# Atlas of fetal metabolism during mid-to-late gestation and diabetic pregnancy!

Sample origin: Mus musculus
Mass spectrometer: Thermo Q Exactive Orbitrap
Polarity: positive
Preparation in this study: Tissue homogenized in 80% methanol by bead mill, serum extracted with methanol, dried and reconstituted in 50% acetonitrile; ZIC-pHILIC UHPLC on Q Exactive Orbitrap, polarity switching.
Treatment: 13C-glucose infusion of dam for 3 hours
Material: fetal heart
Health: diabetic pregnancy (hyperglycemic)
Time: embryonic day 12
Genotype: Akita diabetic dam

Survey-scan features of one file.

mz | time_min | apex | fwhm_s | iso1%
221.092 | 4.60 | 6.0e4 | 29 | -
127.123 | 4.60 | 5.4e4 | 19 | -
132.109 | 4.60 | 5.0e4 | 41 | -
231.108 | 4.60 | 4.1e4 | 25 | -
345.131 | 4.60 | 3.9e4 | 19 | -
217.068 | 4.60 | 3.2e4 | 25 | -
122.069 | 4.60 | 3.1e4 | 13 | -
618.392 | 4.60 | 2.6e4 | 25 | -
143.082 | 4.60 | 2.2e4 | 13 | -
197.078 | 4.60 | 2.2e4 | 16 | -
267.134 | 4.60 | 2.0e4 | 25 | -
133.089 | 4.60 | 1.9e4 | 16 | -
206.050 | 4.60 | 1.9e4 | 19 | -
168.069 | 4.60 | 1.6e4 | 57 | -
205.121 | 4.65 | 2.4e5 | 29 | -
118.053 | 4.65 | 1.7e5 | 10 | -
186.113 | 4.65 | 1.6e5 | 64 | -
164.083 | 4.65 | 1.0e5 | 22 | -
168.077 | 4.65 | 9.3e4 | 32 | -
145.050 | 4.65 | 9.1e4 | 35 | -
198.088 | 4.65 | 4.8e4 | 35 | -
102.067 | 4.65 | 4.2e4 | 35 | -
514.312 | 4.65 | 4.1e4 | 38 | -
259.104 | 4.65 | 3.7e4 | 32 | -
186.161 | 4.65 | 3.4e4 | 16 | -
247.048 | 4.65 | 2.0e4 | 19 | -
343.190 | 4.70 | 2.8e5 | 45 | 17
118.120 | 4.70 | 2.6e5 | 26 | -
118.081 | 4.70 | 2.4e5 | 29 | -
204.165 | 4.70 | 1.5e5 | 19 | -
132.097 | 4.70 | 1.5e5 | 41 | -
204.086 | 4.70 | 1.5e5 | 32 | -
241.080 | 4.70 | 1.2e5 | 32 | -
204.105 | 4.70 | 1.2e5 | 35 | -
210.079 | 4.70 | 4.6e4 | 38 | -
100.112 | 4.70 | 3.7e4 | 16 | -
202.119 | 4.70 | 2.6e4 | 26 | -
319.140 | 4.70 | 2.4e4 | 38 | -
288.123 | 4.70 | 2.3e4 | 25 | -
186.185 | 4.70 | 1.6e4 | 39 | -
